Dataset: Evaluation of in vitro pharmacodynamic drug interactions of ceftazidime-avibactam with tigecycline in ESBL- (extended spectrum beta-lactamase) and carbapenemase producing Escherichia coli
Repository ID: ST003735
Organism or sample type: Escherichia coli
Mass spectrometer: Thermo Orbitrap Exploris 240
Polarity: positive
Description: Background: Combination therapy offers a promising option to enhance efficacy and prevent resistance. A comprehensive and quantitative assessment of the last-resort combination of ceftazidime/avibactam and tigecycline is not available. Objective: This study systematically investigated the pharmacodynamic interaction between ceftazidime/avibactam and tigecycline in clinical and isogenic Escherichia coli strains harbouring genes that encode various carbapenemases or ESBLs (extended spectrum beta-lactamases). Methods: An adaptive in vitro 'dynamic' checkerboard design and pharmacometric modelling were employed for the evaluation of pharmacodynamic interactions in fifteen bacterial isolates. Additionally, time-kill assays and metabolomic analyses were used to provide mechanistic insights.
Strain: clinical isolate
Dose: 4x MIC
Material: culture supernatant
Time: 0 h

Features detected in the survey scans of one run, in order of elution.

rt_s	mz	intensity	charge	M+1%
298	143.1177	9.1e5	-	-
298	373.2553	8.1e5	-	-
298	330.2020	6.9e5	-	-
298	194.1174	5.7e5	-	-
298	254.1485	5.3e5	-	-
298	515.3544	5.2e5	-	-
298	388.1976	5.1e5	-	-
299	92.1101	3.2e6	-	-
299	132.1070	2.2e6	-	-
299	334.1757	2.2e6	-	-
299	122.0962	1.1e6	-	-
299	440.2135	1.0e6	-	-
299	374.1474	9.1e5	-	-
299	642.3489	8.4e5	-	-
299	388.1300	5.9e5	-	-
299	578.2390	5.5e5	-	-
299	316.2227	5.1e5	-	-
300	492.2125	2.0e6	1	37
300	254.1504	1.9e6	-	-
300	727.3537	7.6e5	-	-
300	367.1051	6.4e5	-	-
300	578.3206	5.3e5	-	-
301	447.2021	2.6e6	1	19
301	72.0806	2.4e6	-	-
301	336.1915	1.8e6	1	22
301	86.0992	1.1e6	-	-
301	331.1557	9.6e5	-	-
301	563.3545	6.7e5	-	-
301	321.1555	6.0e5	-	-
301	86.1006	5.9e5	-	-
301	293.1606	5.8e5	-	-
301	381.2211	5.7e5	-	-
302	254.1524	2.3e6	-	-
302	409.1844	2.1e6	1	24
302	591.2804	1.2e6	1	40
302	599.3755	1.0e6	-	-
302	228.4184	8.3e5	-	-
302	581.3368	6.9e5	-	-
302	578.2964	6.5e5	-	-
303	132.0985	4.6e6	-	-
303	200.1643	4.4e6	-	-
303	158.1174	3.8e6	-	-
303	598.3225	1.4e6	1	39
303	132.1107	7.2e5	-	-
304	132.1052	5.3e6	-	-
304	633.3596	3.5e6	1	29
304	195.1126	2.0e6	1	13
304	624.3818	1.9e6	1	42
304	582.2951	1.2e6	1	36
304	132.0819	1.1e6	-	-
304	393.2105	1.1e6	-	-
304	725.3386	9.5e5	1	50
304	612.3052	8.6e5	1	63
304	230.1861	7.7e5	-	-
304	63.5407	7.0e5	-	-
304	734.3163	6.4e5	-	-
304	414.2342	6.2e5	-	-
305	255.1583	4.4e6	1	10
305	580.3334	1.8e6	-	-
305	160.1079	1.0e6	-	-
305	281.0985	9.1e5	-	-
305	598.3917	6.7e5	-	-
305	673.3902	6.6e5	-	-
305	257.1857	6.4e5	-	-
305	622.3441	6.0e5	-	-
305	664.4136	5.6e5	-	-
306	390.1690	2.0e6	1	28
307	372.1763	1.4e6	-	-
307	302.2071	1.3e6	1	17
307	201.1677	5.5e5	-	-
309	84.0805	6.7e5	-	-
309	322.1757	5.9e5	-	-
310	371.2396	2.4e6	1	17
310	397.2554	9.9e5	1	32
310	458.2281	8.1e5	-	-
311	90.0548	3.1e6	-	-
311	74.0599	1.7e6	-	-
311	646.3912	1.6e6	1	39
311	428.2499	1.5e6	1	25
311	299.2325	1.1e6	-	-
311	181.0970	7.8e5	-	-
312	440.2499	1.3e6	1	30
312	649.3906	8.3e5	-	-
312	117.1021	6.2e5	-	-
312	243.1160	5.1e5	-	-
313	240.1453	2.6e6	1	18
313	635.3753	1.3e6	1	46
313	265.1115	1.1e6	-	-
313	579.2985	7.6e5	1	19
313	166.0885	5.4e5	-	-
314	593.3648	3.7e6	1	33
314	686.4223	2.3e6	1	41
314	259.1439	1.7e6	-	-
314	342.1454	1.5e6	1	16
314	548.3105	9.3e5	1	29
314	625.3370	9.1e5	1	38
314	277.1677	7.9e5	-	-
314	398.1683	5.9e5	-	-
314	128.0704	5.0e5	-	-
315	595.3263	5.4e6	1	30
315	358.1194	2.7e6	1	16
315	245.1316	2.2e6	-	-
315	276.1802	8.9e5	-	-
316	756.4275	4.9e5	-	-
317	69.0697	3.2e6	-	-
317	217.1368	2.4e6	1	15
317	84.0806	1.5e6	-	-
317	86.0946	9.7e5	-	-
317	639.3193	8.1e5	1	42
317	277.0848	7.0e5	-	-
318	481.2651	3.5e6	1	27
318	525.3023	2.1e6	1	21
318	547.3264	1.5e6	1	31
318	534.2949	1.2e6	1	24
318	366.2020	9.1e5	-	-
318	154.0861	7.6e5	-	-
318	625.3910	7.4e5	-	-
319	449.2155	2.1e6	1	28
319	227.1389	1.3e6	-	-
319	637.3578	1.1e6	1	32
319	256.0965	1.0e6	-	-
319	433.2416	8.0e5	-	-
319	708.4277	7.3e5	-	-
319	412.1839	7.3e5	-	-
319	664.4014	6.7e5	1	36
319	217.1601	6.6e5	-	-
319	562.2893	5.4e5	-	-
320	213.1232	3.1e6	1	11
320	382.2445	3.1e6	1	19
320	144.1017	1.9e6	-	-
320	199.1439	5.0e5	-	-
320	218.1514	9.0e5	-	-
320	171.1489	8.8e5	-	-
320	356.2175	7.1e5	-	-
320	497.2711	6.6e5	-	-
320	588.3590	5.1e5	1	33
322	534.3491	5.8e6	1	26
322	429.2702	2.0e6	1	29
322	424.2073	1.3e6	1	20
322	601.3910	1.0e6	1	25
322	293.1128	9.3e5	-	-
322	132.1220	7.0e5	-	-
323	132.0987	2.3e6	-	-
323	115.0864	1.9e6	-	-
323	228.1645	1.0e6	-	-
324	638.4225	2.1e6	1	35
324	257.1605	9.1e5	-	-
324	610.3068	5.3e5	-	-
325	211.1439	5.6e6	1	13
325	313.1946	2.1e6	1	10
325	229.1674	1.3e6	-	-
325	577.3369	1.0e6	-	-
325	618.3234	7.2e5	1	41
325	86.0991	5.1e5	-	-
326	479.2969	6.2e6	1	27
326	300.1914	1.5e6	1	17
326	86.0984	1.4e6	-	-
326	197.1282	1.3e6	-	-
326	691.4222	9.6e5	1	35
326	318.2142	7.5e5	-	-
326	587.3754	6.3e5	-	-
326	286.2121	5.2e5	-	-
327	657.3781	4.8e6	1	34
327	209.1031	3.0e6	1	10
327	546.3489	2.6e6	1	28
327	673.3521	2.5e6	1	34
327	178.0860	2.4e6	1	10
327	629.3857	1.7e6	1	38
327	182.0921	1.5e6	-	-
327	688.3072	6.7e5	-	-
328	92.1101	4.6e6	-	-
328	173.1282	3.0e6	1	8
328	133.0987	1.3e6	-	-
328	156.0419	1.3e6	-	-
328	667.3681	1.1e6	1	33
328	228.4184	7.3e5	-	-
328	366.2130	6.5e5	-	-
328	114.0912	6.4e5	-	-
328	447.2019	5.4e5	-	-
328	649.4118	5.2e5	-	-
329	164.0704	4.6e6	1	11
329	453.2104	2.3e6	1	17
329	677.4064	1.4e6	1	40
329	437.2364	1.1e6	-	-
329	421.1600	1.1e6	-	-
329	319.1990	1.1e6	-	-
329	350.1472	9.3e5	-	-
329	457.2630	8.8e5	-	-
329	228.4164	7.5e5	-	-
329	603.3701	6.7e5	-	-
329	379.2053	6.7e5	-	-
329	433.2762	5.2e5	-	-
329	304.1650	5.0e5	-	-
330	116.0816	2.5e6	-	-
330	566.3208	1.7e6	1	31
330	612.3586	1.2e6	1	34
330	226.1487	8.7e5	-	-
330	288.1913	7.2e5	-	-
330	226.1610	6.0e5	-	-
330	86.0988	5.5e5	-	-
